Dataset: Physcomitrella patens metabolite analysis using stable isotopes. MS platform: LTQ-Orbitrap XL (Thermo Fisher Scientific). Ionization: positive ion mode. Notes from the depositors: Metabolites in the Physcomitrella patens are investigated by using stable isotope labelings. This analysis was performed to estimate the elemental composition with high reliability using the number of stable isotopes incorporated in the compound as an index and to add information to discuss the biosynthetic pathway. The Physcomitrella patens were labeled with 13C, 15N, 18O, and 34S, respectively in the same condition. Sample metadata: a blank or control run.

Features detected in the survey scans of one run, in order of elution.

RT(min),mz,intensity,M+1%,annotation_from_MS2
42.72,102.091,1.5e5,-,
43.13,102.091,1.3e5,-,
43.32,354.319,4.4e4,21,
43.79,102.091,1.1e5,-,
44.46,695.465,3.7e4,-,
44.51,345.282,4.5e4,-,
44.60,329.287,3.6e4,-,
45.08,267.172,5.8e4,13,
45.13,102.091,9.2e4,-,
45.27,279.126,6.7e4,-,
45.27,204.138,3.6e4,-,
45.37,102.092,1.1e5,-,
45.70,437.374,1.5e5,28,
45.70,316.285,5.0e4,14,
46.09,102.092,8.6e4,-,
46.09,879.284,4.3e4,-,
46.33,327.272,1.7e5,20,
46.71,389.112,5.7e5,23,
46.71,297.083,1.4e5,-,
46.71,223.064,7.2e4,5,
46.99,259.191,1.2e5,12,
46.99,102.092,7.4e4,-,
46.99,878.283,5.9e4,-,
47.13,338.342,1.1e6,25,
47.13,461.330,1.5e5,19,
47.13,816.215,6.9e4,60,
47.88,867.265,8.1e4,-,
47.88,279.159,5.1e4,13,
47.93,815.215,9.4e4,-,
48.08,850.252,4.9e5,-,
48.08,864.268,2.8e5,81,
48.53,853.250,1.4e5,-,
48.68,854.248,4.8e4,-,
48.93,851.253,4.0e5,81,
49.98,790.248,1.3e5,-,
50.13,791.249,7.8e4,67,
50.13,741.196,5.0e4,55,
50.23,776.233,4.3e5,71,
50.33,445.120,9.9e4,4,
50.33,501.087,5.8e4,23,
50.38,463.131,3.9e5,44,
50.38,480.158,2.1e5,35,
50.38,371.101,7.6e4,24,
50.38,223.064,7.6e4,4,
50.38,297.083,6.6e4,-,
50.77,712.492,4.2e4,44,
50.77,772.594,3.9e4,44,
51.38,391.285,5.7e4,26,
51.38,336.326,4.0e4,23,
51.53,924.271,3.9e5,87,
51.53,928.267,5.7e4,-,
51.53,866.461,5.3e4,-,
51.53,1220.346,5.2e4,-,
51.53,712.471,4.9e4,-,
51.53,570.458,4.0e4,25,
51.53,658.510,3.8e4,28,
51.53,647.423,3.6e4,-,
51.63,526.432,3.9e4,25,
51.68,902.818,1.7e5,-,C57H108NO6+
51.68,927.269,1.4e5,-,
52.03,336.326,1.2e5,22,
52.09,903.822,1.0e5,-,
52.09,876.802,8.6e4,63,
52.09,628.195,4.9e4,38,
52.34,482.406,3.9e4,30,
52.38,702.215,1.3e6,67,
52.38,716.230,2.0e5,59,
52.38,371.102,1.1e5,21,
52.38,445.121,6.0e4,6,
52.38,723.144,5.2e4,55,
52.38,730.246,3.7e4,59,
52.43,667.177,4.7e4,49,
52.57,1221.347,5.5e4,96,
53.08,352.321,1.5e5,23,
53.08,374.303,6.3e4,24,
53.08,518.340,5.5e4,-,
53.08,383.363,4.1e4,21,
53.29,371.101,3.0e5,21,
53.29,568.192,8.8e4,33,
53.29,519.139,6.5e4,32,
53.29,223.064,6.4e4,4,
53.29,297.083,3.8e4,-,
53.34,554.176,8.3e5,50,
53.34,537.150,1.1e5,35,
53.34,575.106,1.0e5,33,
55.34,938.287,3.3e5,93,
55.34,1234.363,7.0e4,107,
55.34,880.478,5.8e4,57,
55.34,999.291,3.8e4,-,
56.01,998.290,4.1e4,-,
56.16,942.283,5.1e4,-,
56.36,628.196,1.4e6,57,
56.36,642.211,3.7e5,54,
56.36,371.102,1.9e5,23,
56.36,649.125,9.4e4,41,
56.36,445.121,7.0e4,7,
56.36,611.170,5.8e4,34,
56.36,223.064,5.3e4,4,
56.36,632.189,4.4e4,19,
56.36,593.159,4.2e4,31,
56.60,694.497,1.4e5,46,
56.60,1012.306,5.1e4,82,
56.60,708.513,4.7e4,39,
56.86,184.986,8.6e5,-,
56.86,461.330,4.4e5,17,
56.86,186.981,3.2e5,-,
56.86,141.983,1.7e5,-,
56.86,181.988,1.3e5,-,
56.86,184.003,1.0e5,-,
56.86,140.996,7.9e4,-,
56.86,151.035,6.4e4,-,
56.86,143.959,5.1e4,-,
